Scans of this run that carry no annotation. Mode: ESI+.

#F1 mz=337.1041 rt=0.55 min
72.0773 63
103.0546 77
112.0862 58
115.0466 106
119.0488 73
120.0792 999
121.0812 68
129.1009 161
130.0894 53
133.0600 57
136.0755 247
141.1010 53
177.0993 83
182.0784 61
190.0762 60
205.0975 55
337.1020 317

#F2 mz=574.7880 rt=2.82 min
70.0637 534
120.0792 745
121.0821 144
157.0955 553
167.0804 240
177.1005 915
178.1031 127
185.0904 447
216.0954 130
254.1125 305
255.1437 599
272.1241 126
272.1697 200
325.1503 136
342.1751 228
343.1614 148
359.2033 162
458.2715 126
472.7425 999
473.2438 498
473.7444 232
545.3057 151

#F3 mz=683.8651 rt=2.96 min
70.0633 188
129.0998 118
136.0739 125
155.0782 146
169.0967 131
211.1428 131
212.1013 303
217.0815 112
245.1132 999
246.1154 146
270.1431 195
297.1928 181
325.1859 173
346.1578 162
412.2169 114
514.2486 141
515.2627 129
541.2601 96
627.3195 192
627.8196 176
628.3209 122
683.8623 546

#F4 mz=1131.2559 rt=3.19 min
195.1131 55
244.1316 185
341.1850 345
385.1818 43
420.2237 48
438.2408 999
439.2404 175
606.3244 40
750.3889 55
1075.5989 117
1076.0850 121
1076.5889 135
1077.0872 41

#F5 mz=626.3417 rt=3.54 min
129.1005 82
249.0408 44
437.1458 108
541.0139 103
623.0316 999
624.0339 233

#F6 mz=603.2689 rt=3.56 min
129.1000 75
227.0580 551
228.0589 50
245.0681 495
246.0702 64
263.0786 250
415.1627 999
416.1659 210

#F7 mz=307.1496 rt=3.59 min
120.0788 46
162.0908 55
288.1932 46
289.1420 99
307.1504 999

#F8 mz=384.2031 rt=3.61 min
120.0786 201
201.1204 180
240.1984 192
381.2211 176
382.1924 159
384.2043 999

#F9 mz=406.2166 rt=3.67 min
120.0804 52
144.0778 44
233.0639 42
406.2144 999

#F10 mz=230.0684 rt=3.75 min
77.0375 129
100.9898 78
105.0317 898
106.0361 65
116.9996 49
145.0152 63
147.9816 96
149.0581 308
160.9895 999
161.9923 82
165.9926 108
178.9996 584
197.0113 329
215.0228 111

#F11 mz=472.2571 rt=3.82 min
84.0784 18
89.0570 19
120.0831 16
133.0816 19
136.0750 26
159.0915 15
166.0881 27
233.0664 24
261.1109 36
263.1213 18
469.2451 46
469.7487 27
470.2546 38
472.2560 999

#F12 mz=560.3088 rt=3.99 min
89.0576 8
129.1019 12
133.0833 6
144.0745 7
155.1131 6
166.0879 7
177.1114 16
188.1005 7
337.1053 31
387.2114 11
389.2283 8
557.7967 14
560.3089 999

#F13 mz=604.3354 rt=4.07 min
70.0654 11
84.0797 16
120.0806 11
129.0997 17
133.0826 16
601.3269 11
602.3173 14
604.3350 999

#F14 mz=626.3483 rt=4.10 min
541.0089 99
622.0250 51
623.0312 999
624.0331 328
626.3484 845

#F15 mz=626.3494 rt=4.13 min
478.9948 55
541.0092 102
623.0327 999
624.0322 282
626.3442 80

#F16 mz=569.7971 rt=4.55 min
129.1017 43
159.0904 46
258.1011 121
261.1079 999
262.1084 107
295.0833 49
333.1636 46
333.2028 53
337.1046 92

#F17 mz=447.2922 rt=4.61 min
153.1025 31
160.9884 89
179.0000 108
251.1212 34
261.1154 65
262.1122 36
447.2921 999

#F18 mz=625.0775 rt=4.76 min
477.9886 48
540.0054 119
622.0289 999
623.0313 194

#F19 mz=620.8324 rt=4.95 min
269.9354 41
289.9417 58
291.9365 45
331.9515 132
351.9573 76
353.9552 44
373.9627 41
393.9699 173
395.9653 41
413.9766 105
415.9717 134
455.9866 162
457.9819 41
475.9930 181
477.9879 383
540.0067 999
541.0077 117
558.0168 288
559.0195 41

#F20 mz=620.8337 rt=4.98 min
289.9448 48
291.9358 42
331.9532 117
333.9489 47
351.9608 52
353.9553 52
393.9696 209
395.9656 42
413.9754 130
415.9702 123
455.9867 183
457.9830 58
475.9923 204
477.9896 351
478.9822 41
540.0055 999
541.0070 112
558.0171 296

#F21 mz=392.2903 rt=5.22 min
95.0816 36
260.2345 32
374.2788 170
375.2801 47
377.1977 80
392.2919 999

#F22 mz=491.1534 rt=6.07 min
105.0319 680
106.0356 55
149.0582 942
150.0618 95
160.9895 196
179.0005 147
197.0106 82
249.0422 126
267.0525 112
327.0533 44
334.0949 999
335.0975 108
371.0797 243
372.0831 53
389.0900 56
475.1062 631
476.1098 174

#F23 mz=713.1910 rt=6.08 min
149.0589 70
160.9902 50
249.0409 70
267.0528 60
337.1030 394
338.1065 221
361.2331 61
371.0814 89
399.0739 999
400.0775 195
417.0847 238

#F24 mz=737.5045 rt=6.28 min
644.0100 35
734.3202 34
737.5051 999

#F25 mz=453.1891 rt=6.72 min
233.1522 34
371.1648 75
430.1916 32
453.1891 999

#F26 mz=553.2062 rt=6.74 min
105.0322 54
149.0592 434
150.0611 46
193.0867 22
333.0946 69
334.0883 19
339.2880 23
365.1295 19
431.1697 39
509.2716 22
550.6585 21
550.9814 18
551.6472 19
553.2058 999

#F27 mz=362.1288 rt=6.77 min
105.0326 999
106.0355 61
160.9906 253
163.0748 529
164.0781 58
179.0016 159
197.0109 83
215.0237 45
243.0986 89

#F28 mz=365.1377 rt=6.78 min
105.0326 102
106.0358 14
160.9905 28
163.0741 36
164.0787 7
179.0005 16
197.0107 6
243.0987 41
244.1014 6
365.1375 999

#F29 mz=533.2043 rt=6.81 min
105.0326 824
106.0361 75
149.0595 132
160.9900 158
163.0751 999
164.0790 112
179.0012 92
197.0123 47
277.0771 42
301.1098 139
362.1282 343
363.1295 55
381.1016 248
382.1054 67
399.1142 305
400.1174 52
503.1418 597
504.1422 158
505.1446 44
521.1538 74

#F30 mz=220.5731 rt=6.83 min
77.0390 115
105.0328 999
106.0365 76
112.9916 57
117.0008 74
147.9850 63
160.9909 848
165.9953 162
179.0017 582
197.0128 380
212.9877 52
215.0236 70

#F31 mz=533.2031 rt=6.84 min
105.0330 665
106.0364 50
160.9910 162
163.0750 885
164.0780 122
179.0027 83
197.0122 46
240.0917 47
283.0282 85
301.1104 258
302.1138 42
319.0497 61
362.1291 549
363.1315 91
381.1036 349
382.1050 75
399.1137 294
400.1177 73
503.1418 999
504.1450 339
505.1438 57
521.1516 111

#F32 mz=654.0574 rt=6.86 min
80.0537 11
89.0589 36
102.0653 12
121.0644 20
133.0858 48
144.0749 11
166.0896 12
177.1125 24
247.2069 18
291.2322 10
335.1668 9
365.1388 13
407.2050 15
451.2350 11
539.2872 12
610.3655 15
625.3611 12
650.4650 12
651.4603 10
652.0515 50
652.3817 64
654.0553 999

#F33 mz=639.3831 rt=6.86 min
89.0586 20
102.0662 9
121.0666 10
133.0861 34
144.0755 14
146.0928 8
177.1118 11
247.2071 16
291.2326 14
319.1980 10
337.2039 9
343.2217 19
365.1367 11
366.1414 8
407.2086 13
451.2373 15
495.2590 9
595.6989 13
636.4448 22
637.3785 58
637.7076 47
639.3796 999

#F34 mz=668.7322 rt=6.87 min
89.0579 17
133.0865 42
163.0726 16
177.1128 32
188.1032 21
291.2366 18
327.2519 28
365.1374 30
366.1422 19
367.1450 13
371.1638 69
407.2131 15
624.7050 28
625.0390 36
625.3673 24
639.7144 20
665.3232 12
666.4128 27
666.7256 60
666.9246 13
667.0662 45
668.7294 999

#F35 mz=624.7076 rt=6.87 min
477.9922 45
540.0098 125
622.0335 999
623.0359 192
624.7032 362

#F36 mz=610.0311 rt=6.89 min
89.0595 17
121.0640 13
133.0850 27
144.0765 8
147.0805 8
177.1124 14
247.2072 14
271.1552 7
407.2113 14
451.2378 15
495.2596 10
566.0024 13
566.3359 12
566.6658 8
567.9781 6
571.3256 6
595.3391 7
606.4315 14
607.4315 9
608.0226 64
608.3564 68
610.0284 999

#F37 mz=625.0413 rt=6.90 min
477.9934 46
540.0110 113
558.0205 40
622.0351 999
623.0385 199
625.0389 128

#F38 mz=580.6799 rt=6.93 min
89.0581 27
133.0860 38
144.0777 18
146.0959 15
147.0779 12
166.0920 13
177.1131 14
247.2068 20
277.0924 13
363.1802 18
407.2039 17
463.2558 14
495.2635 16
536.6523 24
536.9880 26
537.3214 16
551.3210 17
578.3722 97
578.6733 85
578.8756 30
579.0072 80
580.6782 999

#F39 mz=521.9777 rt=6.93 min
89.0595 32
121.0649 47
133.0860 45
147.0802 22
177.1126 14
184.0739 19
233.0721 25
247.2056 15
271.1519 20
287.1494 16
331.1745 17
363.1822 16
407.2092 25
419.2299 17
451.2331 26
452.2390 15
495.2640 19
507.2831 24
519.3808 35
519.9698 182
520.3040 144
521.9752 999

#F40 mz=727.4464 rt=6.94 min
89.0597 16
121.0645 6
124.0802 6
133.0863 29
144.0753 5
165.0904 7
177.1128 12
247.2066 14
291.2339 13
684.3859 6
724.4341 11
724.9390 9
727.4442 999

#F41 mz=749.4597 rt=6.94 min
89.0600 9
133.0860 22
177.1136 9
247.2070 12
291.2345 11
683.4152 6
746.4435 13
746.9494 12
747.4525 6
749.4575 999

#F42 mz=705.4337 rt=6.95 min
89.0593 14
121.0648 8
124.0807 5
133.0857 24
165.0924 6
177.1118 11
247.2072 10
291.2346 11
365.1401 6
702.4192 11
702.9282 10
705.4308 999

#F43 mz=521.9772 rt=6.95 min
89.0597 51
111.0408 21
121.0656 42
133.0851 45
177.1140 28
184.0732 39
185.0797 28
189.0414 35
199.0959 24
233.0717 51
247.2112 20
277.0972 29
407.2122 42
490.3152 24
507.2886 26
518.3815 24
519.3298 33
519.3820 128
519.9713 276
520.3021 173
520.3848 33
521.9766 999

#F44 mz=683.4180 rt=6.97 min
89.0592 10
121.0646 7
133.0857 13
177.1124 9
247.2070 9
291.2335 5
680.4072 12
680.9062 9
683.4167 999

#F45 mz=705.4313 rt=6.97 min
89.0590 8
121.0646 6
133.0857 16
144.0776 6
177.1115 9
247.2080 9
365.1380 9
639.3906 5
639.8961 6
702.4206 12
702.9220 10
703.4288 5
705.4296 999

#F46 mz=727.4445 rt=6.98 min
89.0598 11
133.0856 25
144.0764 5
177.1117 7
247.2080 10
291.2328 10
661.4037 24
661.9068 16
662.4045 9
724.4297 7
724.9339 7
725.4388 6
727.4436 999

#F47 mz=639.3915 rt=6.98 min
89.0585 10
121.0644 9
133.0858 18
165.0921 5
177.1133 7
247.2069 8
291.2335 6
596.3385 8
636.3805 17
636.8836 10
639.3895 999

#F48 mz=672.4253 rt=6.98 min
89.0585 173
133.0862 217
144.0778 96
166.0906 68
177.1130 97
247.2068 87
291.2314 72
363.1865 53
407.2088 93
451.2364 131
495.2599 89
539.2864 41
639.3901 999
639.8926 697
640.3945 261
640.8945 117
647.3737 210
647.8730 124
668.8975 55
669.3943 157
669.8945 126
670.3912 67

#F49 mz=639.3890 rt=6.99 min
89.0588 11
121.0642 7
133.0858 13
177.1125 5
247.2057 9
596.3420 5
636.3799 18
636.8815 11
637.3809 6
639.3882 999

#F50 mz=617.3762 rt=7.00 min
89.0592 6
121.0631 6
133.0859 12
247.2056 7
291.2323 5
393.9734 10
413.9785 5
415.9765 6
455.9879 5
475.9959 9
477.9924 15
540.0123 40
558.0204 10
614.3661 17
614.8667 16
615.3687 8
617.3752 999

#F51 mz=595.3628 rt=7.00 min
89.0592 11
121.0652 11
133.0852 12
177.1121 6
247.2063 9
552.3071 8
592.3527 19
592.8553 14
593.3535 10
595.3611 999

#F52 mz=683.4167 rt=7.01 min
89.0582 17
102.0667 8
121.0645 5
133.0879 17
147.0818 6
163.1119 6
165.0923 8
177.1124 15
188.1030 5
247.2050 9
291.2325 9
407.2047 5
423.2014 9
617.3694 10
617.8857 7
680.4028 13
680.9045 10
681.4225 11
683.4155 999

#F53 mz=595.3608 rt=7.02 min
89.0583 7
121.0632 12
133.0846 12
177.1126 5
271.1545 10
532.2852 5
592.3547 26
592.8527 16
593.3559 7
595.3603 999

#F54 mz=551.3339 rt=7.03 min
89.0582 8
102.0663 6
121.0645 10
133.0849 14
177.1132 6
247.2071 6
508.2740 6
548.3221 18
548.8236 21
549.3301 7
551.3333 999

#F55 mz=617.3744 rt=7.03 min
125.9904 11
133.0857 19
331.9548 24
337.1057 21
349.9651 12
351.9617 23
393.9719 51
413.9800 26
415.9753 37
455.9893 48
457.9860 13
475.9992 51
477.9915 88
540.0087 222
558.0201 91
614.3629 18
614.7019 31
614.8690 12
615.0357 43
615.3707 23
615.7015 15
617.3735 999

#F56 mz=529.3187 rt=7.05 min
89.0604 16
121.0634 25
133.0851 18
165.0940 6
243.1225 11
247.2082 15
257.1391 6
291.2278 7
463.2542 8
526.3118 29
526.6395 12
526.8152 30
527.3146 16
529.3192 999

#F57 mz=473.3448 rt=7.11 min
472.3003 9
473.1934 5
473.2367 6
473.3454 999

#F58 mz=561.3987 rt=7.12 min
133.0854 5
561.3991 999

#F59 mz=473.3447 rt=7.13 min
427.3163 5
473.3444 999

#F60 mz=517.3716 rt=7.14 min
89.0603 7
517.3715 999

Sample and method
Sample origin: Homo sapiens
MS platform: maXis
Study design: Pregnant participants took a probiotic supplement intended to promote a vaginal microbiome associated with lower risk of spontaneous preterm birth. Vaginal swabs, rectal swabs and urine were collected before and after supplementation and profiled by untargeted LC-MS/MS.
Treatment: after probiotic supplement
Clinical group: pregnant
Material: vaginal swab
Method: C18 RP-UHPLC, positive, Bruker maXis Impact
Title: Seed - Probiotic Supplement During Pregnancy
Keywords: vaginal swabs, rectal swabs, urine, probiotic, pregnant
Repository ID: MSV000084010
